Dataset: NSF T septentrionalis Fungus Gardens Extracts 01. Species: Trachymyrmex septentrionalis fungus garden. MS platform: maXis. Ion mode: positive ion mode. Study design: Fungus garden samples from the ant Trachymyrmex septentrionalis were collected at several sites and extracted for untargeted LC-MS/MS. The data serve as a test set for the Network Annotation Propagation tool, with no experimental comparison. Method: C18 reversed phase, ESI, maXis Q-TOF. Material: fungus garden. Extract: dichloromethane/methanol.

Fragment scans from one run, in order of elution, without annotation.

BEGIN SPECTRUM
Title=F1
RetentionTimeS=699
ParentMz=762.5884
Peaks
254.1358	84,
354.1507	87,
448.3380	317,
476.3457	90,
479.3610	109,
494.3752	82,
581.2615	120,
604.4705	204,
606.4749	120,
621.4840	83,
650.4624	308,
651.4634	230,
706.6272	141,
762.5839	999
END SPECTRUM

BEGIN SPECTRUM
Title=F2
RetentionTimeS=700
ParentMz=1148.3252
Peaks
281.0486	150,
299.0581	167,
355.0706	999,
356.0694	349,
357.0758	199,
359.0302	239,
371.1016	642,
372.1033	156,
373.0840	147,
429.0861	499,
430.0835	124,
445.1232	240,
446.1299	147,
503.1045	180
END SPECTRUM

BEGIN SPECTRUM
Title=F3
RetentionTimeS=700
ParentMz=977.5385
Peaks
580.2651	145,
593.2228	238,
631.2478	435,
632.2589	261,
871.5006	265,
872.5174	348,
901.5233	196,
909.5519	999,
910.5416	276,
919.4711	199,
959.7124	167,
974.8181	194,
975.6508	204,
975.7237	180
END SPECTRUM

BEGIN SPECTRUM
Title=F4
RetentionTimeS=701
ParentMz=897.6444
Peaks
513.3595	133,
527.2182	94,
539.2332	107,
552.3632	129,
575.4037	104,
622.4598	97,
623.2769	190,
659.2806	119,
793.6021	999,
794.5963	370,
795.6016	152,
883.5366	375,
884.5764	126,
895.7697	114
END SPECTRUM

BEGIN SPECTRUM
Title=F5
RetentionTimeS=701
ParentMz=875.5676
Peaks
553.2865	331,
579.2602	261,
592.2579	297,
593.2669	306,
594.2772	426,
596.2620	288,
597.2704	550,
598.2857	252,
871.6038	327,
872.5996	255,
873.5673	434,
873.6731	229,
873.7040	232,
875.5635	999
END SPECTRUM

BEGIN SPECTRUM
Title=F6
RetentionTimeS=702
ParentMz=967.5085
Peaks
277.2160	91,
630.2455	109,
631.2455	499,
631.3103	89,
632.2547	200,
633.2697	115,
653.2271	149,
909.5460	999,
910.5520	544,
911.5500	165,
963.6185	86,
963.7289	116,
965.6783	133,
965.7493	95
END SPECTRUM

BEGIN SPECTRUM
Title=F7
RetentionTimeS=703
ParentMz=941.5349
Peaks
351.1439	146,
527.2538	122,
539.2336	129,
558.2167	305,
591.2658	160,
609.2700	138,
613.2393	197,
614.2452	170,
647.1801	230,
698.2748	287,
699.2769	999,
700.2730	376,
939.7380	137,
941.5215	203
END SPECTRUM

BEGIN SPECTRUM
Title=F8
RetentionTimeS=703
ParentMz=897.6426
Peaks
253.1377	114,
263.1476	112,
467.2447	209,
539.2564	113,
565.2887	134,
591.2620	131,
608.4236	229,
609.4104	119,
615.2643	124,
793.6000	999,
794.5977	276,
869.5474	131,
894.6802	229,
895.5861	115
END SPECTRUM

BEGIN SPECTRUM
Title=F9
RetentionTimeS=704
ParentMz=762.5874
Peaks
215.1486	51,
275.2461	51,
336.2194	98,
352.2610	51,
434.3275	53,
538.3224	54,
606.4706	151,
650.4632	267,
660.5102	53,
731.5500	59,
758.4214	51,
759.6016	127,
759.6841	76,
762.5919	999
END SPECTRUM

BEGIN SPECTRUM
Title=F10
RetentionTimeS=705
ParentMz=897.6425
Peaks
358.1638	73,
467.2274	65,
492.3720	75,
575.2607	96,
606.2747	82,
608.4208	84,
793.5928	999,
794.5925	487,
795.6025	78,
885.5573	106,
886.5627	82,
895.6248	96,
895.6906	123,
897.6524	73
END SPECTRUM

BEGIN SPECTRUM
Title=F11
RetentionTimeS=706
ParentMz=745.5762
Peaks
233.1956	89,
253.0681	90,
323.2195	100,
325.2297	77,
337.2456	89,
634.4559	80,
637.4751	78,
676.5810	696,
677.5956	370,
698.5663	78,
741.7717	88,
743.5206	368,
743.5696	118,
745.5691	999
END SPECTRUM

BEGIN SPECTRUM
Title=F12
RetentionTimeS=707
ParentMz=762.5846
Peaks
362.1949	44,
363.2009	53,
418.2581	47,
493.3551	37,
520.3255	77,
605.4570	43,
606.4731	72,
621.4752	44,
650.4576	348,
651.4669	177,
652.4616	58,
760.5697	47,
760.6076	58,
762.5869	999
END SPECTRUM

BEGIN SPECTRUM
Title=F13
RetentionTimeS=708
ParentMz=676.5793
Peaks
242.1343	119,
270.9733	148,
306.2062	131,
350.1414	148,
403.0396	135,
423.3733	194,
449.3651	176,
531.4698	135,
551.3256	255,
622.0378	99,
636.5007	81,
673.5543	144,
674.5682	214,
676.5809	999
END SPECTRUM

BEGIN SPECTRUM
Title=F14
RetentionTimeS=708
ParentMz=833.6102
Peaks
219.1758	54,
268.0913	66,
285.0945	127,
622.5020	47,
661.4763	85,
719.4641	94,
750.6356	52,
772.5868	72,
773.5919	93,
775.6199	47,
779.6963	58,
830.7025	42,
831.5919	162,
833.6086	999
END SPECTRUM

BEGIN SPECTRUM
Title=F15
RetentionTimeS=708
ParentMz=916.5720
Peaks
233.0811	153,
311.1049	160,
503.2364	198,
551.2708	151,
553.2609	148,
637.2652	383,
638.2712	203,
639.2716	218,
639.3078	155,
640.2842	254,
901.5417	346,
913.6430	179,
914.6729	590,
916.5736	999
END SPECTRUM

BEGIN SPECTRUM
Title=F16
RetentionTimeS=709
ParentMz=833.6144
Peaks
221.0779	38,
240.0851	40,
260.0460	44,
267.0865	53,
285.0995	162,
358.0800	43,
580.3613	38,
583.3727	38,
719.4857	52,
721.4890	61,
723.5330	40,
773.5795	80,
831.5908	145,
833.6112	999
END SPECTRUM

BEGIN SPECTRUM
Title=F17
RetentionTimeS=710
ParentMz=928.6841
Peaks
362.1620	71,
363.1630	33,
381.1755	27,
683.2837	72,
684.2932	35,
685.2776	27,
685.2996	33,
868.6664	63,
869.6813	27,
925.5453	97,
925.6920	53,
926.5524	76,
926.6616	104,
928.6815	999
END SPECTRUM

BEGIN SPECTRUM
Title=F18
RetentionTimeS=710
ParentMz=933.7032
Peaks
551.2636	127,
583.2311	121,
623.4238	120,
650.4396	167,
651.4624	123,
807.6010	191,
845.6473	142,
859.5859	174,
870.6665	175,
873.6485	136,
929.6806	826,
930.6868	999,
931.5437	127,
931.6703	518
END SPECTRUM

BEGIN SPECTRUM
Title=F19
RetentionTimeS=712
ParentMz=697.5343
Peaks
221.1124	134,
239.1255	421,
251.2615	146,
273.1380	220,
273.1864	136,
317.1676	999,
318.1747	136,
419.2346	144,
471.3555	146,
517.4285	136,
575.5291	193,
611.8508	164,
637.4697	136,
697.5344	208
END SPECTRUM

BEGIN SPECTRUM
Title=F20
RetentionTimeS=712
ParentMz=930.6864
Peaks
333.2005	38,
573.2054	40,
597.4921	37,
683.2750	117,
684.2897	145,
685.2853	52,
816.5598	71,
868.6602	55,
926.5459	68,
926.6669	59,
927.5580	59,
927.6612	137,
928.6833	999,
930.6866	279
END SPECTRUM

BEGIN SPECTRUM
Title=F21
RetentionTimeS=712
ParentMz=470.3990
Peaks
204.0990	275,
206.1264	20,
300.1357	45,
411.3849	44,
454.1797	26,
470.3969	999
END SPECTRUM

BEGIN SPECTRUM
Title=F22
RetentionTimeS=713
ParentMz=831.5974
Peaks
221.0764	130,
223.0808	67,
267.0806	151,
285.0956	227,
421.2186	64,
599.4908	78,
717.5629	61,
719.4611	62,
720.4963	70,
773.5938	68,
786.5670	71,
810.5283	66,
829.6295	69,
831.5973	999
END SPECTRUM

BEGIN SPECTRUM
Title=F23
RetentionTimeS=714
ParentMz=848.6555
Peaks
418.2461	119,
502.2520	112,
628.5007	137,
677.5096	117,
721.6157	151,
735.6649	108,
741.6067	100,
789.6252	165,
808.0011	763,
845.0922	130,
845.1260	135,
845.6212	250,
846.6314	310,
848.6518	999
END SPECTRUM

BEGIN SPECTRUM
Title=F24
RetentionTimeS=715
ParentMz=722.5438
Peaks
344.7187	133,
411.3628	138,
436.3276	135,
507.3825	163,
561.4855	204,
664.5817	999,
664.6945	250,
665.5770	498,
666.5923	163,
677.4301	158,
705.6003	188,
718.5713	136,
720.5667	248,
720.6134	494
END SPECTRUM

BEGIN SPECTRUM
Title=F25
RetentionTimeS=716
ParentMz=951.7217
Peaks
327.1220	172,
375.2125	179,
503.2397	213,
529.4102	156,
553.2162	169,
707.2921	187,
821.5866	450,
822.5894	308,
852.6267	159,
860.4570	159,
948.5610	164,
948.7021	198,
949.7065	611,
951.7230	999
END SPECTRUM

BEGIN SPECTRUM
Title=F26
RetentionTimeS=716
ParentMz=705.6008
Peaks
205.0456	83,
223.0595	97,
323.2329	85,
360.0414	86,
361.0279	111,
361.0524	94,
403.9573	89,
487.8306	85,
496.8575	107,
525.4429	109,
615.5488	112,
677.4420	95,
703.5773	182,
705.5986	999
END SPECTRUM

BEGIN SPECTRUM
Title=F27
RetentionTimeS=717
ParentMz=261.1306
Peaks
192.8888	163,
205.1429	115,
217.1188	75,
217.1735	116,
238.8738	92,
245.1576	57,
259.1273	107,
261.1283	999
END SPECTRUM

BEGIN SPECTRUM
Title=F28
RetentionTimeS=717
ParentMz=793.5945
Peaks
243.2058	60,
475.3725	62,
511.3445	73,
599.4940	72,
621.4853	122,
714.5497	64,
722.6044	84,
735.5627	82,
735.6882	76,
757.4024	62,
761.5950	85,
789.5779	75,
791.6133	106,
793.5927	999
END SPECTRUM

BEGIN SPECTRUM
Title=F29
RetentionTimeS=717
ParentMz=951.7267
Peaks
534.2635	175,
535.2348	134,
599.2213	254,
621.2745	157,
653.3191	131,
670.1585	119,
752.5258	131,
821.5996	341,
822.5842	245,
861.6761	147,
948.7169	221,
949.5715	301,
949.7100	337,
951.7184	999
END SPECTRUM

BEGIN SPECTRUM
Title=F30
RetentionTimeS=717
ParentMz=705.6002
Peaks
225.0445	223,
296.1871	174,
300.0590	179,
341.0215	148,
375.2832	185,
479.2859	152,
561.4995	304,
591.3846	133,
617.4485	145,
635.5098	140,
641.5161	166,
661.5237	179,
703.5494	148,
705.5970	999
END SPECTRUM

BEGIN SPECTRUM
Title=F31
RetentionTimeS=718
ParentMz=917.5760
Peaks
503.2386	211,
533.2574	240,
551.2684	993,
552.2693	384,
553.2769	211,
575.2679	255,
593.2737	999,
595.2756	212,
637.4779	200,
639.2723	553,
640.2763	245,
830.5633	269,
885.5515	204,
915.6890	209
END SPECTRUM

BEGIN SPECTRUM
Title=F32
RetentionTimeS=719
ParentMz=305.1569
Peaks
199.8754	91,
218.1513	127,
233.9105	117,
234.9028	84,
253.9097	142,
305.1574	999
END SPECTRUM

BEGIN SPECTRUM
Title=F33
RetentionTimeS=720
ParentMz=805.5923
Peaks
207.0986	95,
261.1852	86,
378.2639	91,
426.3406	76,
525.3551	187,
526.3502	74,
597.4898	134,
599.5018	103,
619.4850	131,
746.5197	86,
747.6260	74,
779.4946	80,
803.4828	81,
805.5940	999
END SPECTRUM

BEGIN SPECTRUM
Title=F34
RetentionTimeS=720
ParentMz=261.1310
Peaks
174.1305	102,
180.1064	80,
184.1186	24,
215.1541	25,
221.1196	66,
245.1504	72,
261.1321	999
END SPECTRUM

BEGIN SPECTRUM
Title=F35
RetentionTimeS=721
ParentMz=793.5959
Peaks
207.1281	51,
232.1149	58,
380.2465	42,
467.3755	49,
491.3704	71,
513.3543	135,
514.3609	120,
599.5038	48,
600.5044	42,
621.4853	54,
622.4798	44,
789.6428	55,
791.6210	44,
793.5927	999
END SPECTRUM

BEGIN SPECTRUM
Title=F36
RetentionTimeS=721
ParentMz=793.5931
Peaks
195.1011	48,
371.0923	48,
415.2313	47,
513.3519	299,
514.3547	66,
514.5554	40,
597.4810	50,
599.5023	40,
615.4944	62,
621.4758	49,
629.5118	59,
693.4728	42,
791.5901	66,
793.5944	999
END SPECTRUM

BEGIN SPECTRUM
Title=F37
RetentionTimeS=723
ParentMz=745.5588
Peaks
257.0651	112,
290.2848	41,
318.2641	35,
331.1758	41,
489.3435	33,
559.0702	37,
570.5766	34,
573.4731	47,
629.5262	68,
633.4406	205,
634.4363	73,
635.4408	46,
743.6044	37,
745.5558	999
END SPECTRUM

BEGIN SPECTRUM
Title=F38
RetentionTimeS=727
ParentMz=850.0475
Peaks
277.2195	66,
310.0026	55,
350.0330	48,
401.7779	52,
501.4286	47,
575.5024	67,
576.5137	49,
612.4071	48,
784.4948	120,
807.9979	999,
809.0073	83,
846.5544	58,
846.6375	287,
847.6389	164
END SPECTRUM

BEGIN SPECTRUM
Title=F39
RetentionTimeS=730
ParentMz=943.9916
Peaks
226.9541	177,
280.8873	271,
357.0668	139,
426.8533	136,
477.8178	165,
484.1302	134,
601.5136	142,
648.2364	146,
675.8894	164,
740.9579	160,
781.8999	149,
879.5010	157,
879.7275	163,
943.9919	999
END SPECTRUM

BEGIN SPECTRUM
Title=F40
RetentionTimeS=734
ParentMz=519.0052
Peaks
214.9196	361,
257.1493	294,
312.9697	369,
313.9543	291,
386.4755	516,
386.8235	307,
386.9870	310,
395.4798	670,
424.4718	462,
424.9726	289,
433.4788	430,
442.4866	999,
442.9845	326,
451.4929	393
END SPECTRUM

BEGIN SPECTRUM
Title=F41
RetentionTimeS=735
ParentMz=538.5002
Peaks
317.3174	444,
339.0329	493,
368.9698	444,
395.4856	999,
395.9995	444,
397.9642	502,
420.7056	519,
424.4880	458,
435.3285	431,
446.7011	599,
474.2991	471,
498.9846	436,
507.4958	682,
516.4696	475
END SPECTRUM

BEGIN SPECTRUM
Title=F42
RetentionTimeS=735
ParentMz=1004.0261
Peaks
214.9131	770,
513.2779	370,
551.8026	284,
599.3470	383,
706.3754	308,
790.0109	284,
798.5213	260,
822.2114	332,
823.6567	417,
824.2977	280,
859.6494	267,
867.9547	349,
916.5670	387,
944.0027	999
END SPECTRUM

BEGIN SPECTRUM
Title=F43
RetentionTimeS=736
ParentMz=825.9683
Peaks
215.2344	93,
230.8896	67,
308.9682	73,
331.9881	81,
378.8275	65,
384.8019	73,
397.3698	114,
445.8058	88,
559.1241	86,
602.9264	67,
749.4562	80,
822.0132	110,
823.0309	139,
825.9751	999
END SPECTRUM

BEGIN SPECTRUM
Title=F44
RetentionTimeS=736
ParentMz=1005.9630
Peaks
185.0086	126,
480.3181	137,
527.2748	159,
588.7471	135,
787.5314	127,
804.0496	239,
806.1366	127,
810.7254	151,
815.4694	200,
862.4826	135,
931.1229	141,
940.9354	140,
943.9843	623,
1005.9593	999
END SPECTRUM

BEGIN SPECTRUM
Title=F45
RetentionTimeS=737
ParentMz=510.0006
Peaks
214.9157	681,
276.1109	402,
321.9579	368,
377.9764	485,
386.4746	905,
386.9669	284,
395.4838	764,
414.4646	287,
424.4751	490,
424.9794	446,
433.4828	884,
442.4814	999,
451.2499	303,
460.4850	295
END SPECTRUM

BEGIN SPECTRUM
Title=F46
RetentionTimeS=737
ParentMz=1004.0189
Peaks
231.9115	194,
470.4029	266,
507.8116	175,
542.2237	158,
595.1612	189,
863.0751	167,
880.5062	185,
919.0118	187,
921.9813	179,
922.0275	204,
943.9932	999,
945.0026	399,
946.0133	256,
957.8007	169
END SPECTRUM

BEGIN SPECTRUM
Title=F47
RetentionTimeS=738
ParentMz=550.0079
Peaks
250.0378	566,
327.9500	566,
350.9908	632,
367.9545	571,
368.4450	520,
394.4682	597,
413.4610	566,
433.4260	571,
452.9797	764,
471.9857	856,
480.9971	953,
498.4904	999,
500.7862	652,
545.9538	612
END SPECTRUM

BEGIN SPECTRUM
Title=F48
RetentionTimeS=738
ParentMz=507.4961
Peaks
243.9080	440,
302.9725	354,
322.9543	401,
350.3209	539,
352.8541	362,
368.9662	346,
395.3049	362,
395.4832	999,
442.4808	409,
442.8136	366,
451.4941	555,
453.9547	492,
489.4786	527,
507.5013	661
END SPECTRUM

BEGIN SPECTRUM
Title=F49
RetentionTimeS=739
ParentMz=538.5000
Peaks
302.8206	526,
350.9746	565,
395.4870	999,
425.4871	353,
433.2026	461,
433.4757	511,
442.4871	999,
473.1088	353,
473.4800	353,
474.9491	373,
477.6799	423,
481.9854	350,
484.6755	461,
507.4877	388
END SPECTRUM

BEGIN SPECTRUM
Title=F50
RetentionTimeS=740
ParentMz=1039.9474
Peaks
214.9208	149,
231.8883	209,
583.5089	156,
903.5298	159,
915.9431	223,
977.9459	879,
978.9429	188,
995.9666	475,
996.9712	193,
1019.9590	160,
1021.9389	454,
1022.9290	173,
1023.0687	152,
1039.9539	999
END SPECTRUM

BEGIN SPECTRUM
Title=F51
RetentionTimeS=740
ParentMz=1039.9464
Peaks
795.9385	83,
897.9354	97,
898.0012	100,
915.9575	204,
917.6385	80,
922.0021	230,
977.9426	360,
993.9701	92,
995.9611	338,
1020.9003	84,
1021.9484	452,
1022.9292	234,
1037.9539	120,
1039.9474	999
END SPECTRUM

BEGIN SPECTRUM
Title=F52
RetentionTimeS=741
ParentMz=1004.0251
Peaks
202.8932	93,
225.0447	88,
250.9403	107,
294.0465	93,
349.8213	83,
433.9073	87,
446.2451	125,
921.9390	89,
922.0015	128,
943.9997	999,
944.9954	251,
946.0223	115,
949.4838	126,
1001.0136	86
END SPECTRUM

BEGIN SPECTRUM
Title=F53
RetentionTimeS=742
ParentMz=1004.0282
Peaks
252.8997	98,
266.9098	124,
376.7644	82,
391.0110	103,
561.9010	103,
656.2532	84,
786.1096	107,
853.5615	88,
922.0190	80,
943.9957	999,
945.0026	169,
983.9076	85,
998.1269	106,
1001.9429	93
END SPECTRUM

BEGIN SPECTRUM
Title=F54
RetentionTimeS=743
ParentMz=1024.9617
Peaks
291.9261	89,
446.7016	91,
515.9726	88,
922.0120	175,
983.9578	270,
984.8664	81,
985.9263	168,
995.9768	84,
1001.9421	999,
1002.9596	177,
1003.9413	476,
1004.9615	113,
1005.9687	150,
1011.9475	262
END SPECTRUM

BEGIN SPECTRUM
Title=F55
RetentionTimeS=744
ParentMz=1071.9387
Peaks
613.9321	177,
756.0375	197,
922.0165	520,
1011.8986	512,
1012.0044	213,
1012.9110	248,
1013.9129	237,
1013.9531	388,
1029.9197	999,
1031.9056	182,
1031.9640	243,
1047.9252	879,
1048.9258	263,
1049.9072	302
END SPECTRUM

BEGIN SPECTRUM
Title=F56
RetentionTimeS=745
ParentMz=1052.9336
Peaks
276.9278	131,
552.6985	129,
577.8063	132,
922.0024	303,
923.0292	186,
1011.9138	999,
1012.8993	295,
1013.8951	435,
1029.9210	584,
1030.0956	129,
1030.9069	175,
1031.9061	164,
1047.9343	389,
1049.9240	316
END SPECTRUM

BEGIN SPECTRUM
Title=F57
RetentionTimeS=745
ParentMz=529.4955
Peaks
216.9793	225,
356.2328	264,
380.2114	220,
381.9485	281,
385.8473	326,
395.4843	459,
424.4740	999,
433.4872	222,
433.9771	355,
454.9508	276,
473.8729	244,
476.7267	222,
480.9751	301,
498.4987	375
END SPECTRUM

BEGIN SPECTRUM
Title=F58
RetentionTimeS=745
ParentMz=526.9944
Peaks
292.2748	666,
306.9425	590,
312.9581	726,
325.3862	764,
355.1930	893,
358.7464	833,
380.8663	605,
388.8550	628,
395.4777	689,
403.2658	999,
419.7917	628,
436.4415	696,
490.7452	757,
507.5172	651
END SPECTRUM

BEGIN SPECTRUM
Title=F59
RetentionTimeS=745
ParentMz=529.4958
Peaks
289.0156	599,
289.8109	716,
361.8342	638,
395.4862	986,
426.6908	606,
429.3243	599,
432.4743	760,
433.4868	999,
440.2141	716,
451.4915	716,
465.0703	606,
480.4826	799,
489.4866	735,
490.0224	696
END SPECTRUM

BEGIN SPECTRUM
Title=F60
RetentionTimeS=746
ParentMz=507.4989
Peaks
172.8788	283,
226.9544	326,
319.9404	292,
361.8382	283,
368.9621	320,
386.4753	999,
395.4808	658,
406.4726	295,
415.7411	298,
424.4709	808,
442.4862	323,
442.7080	320,
451.4857	578,
498.4837	587
END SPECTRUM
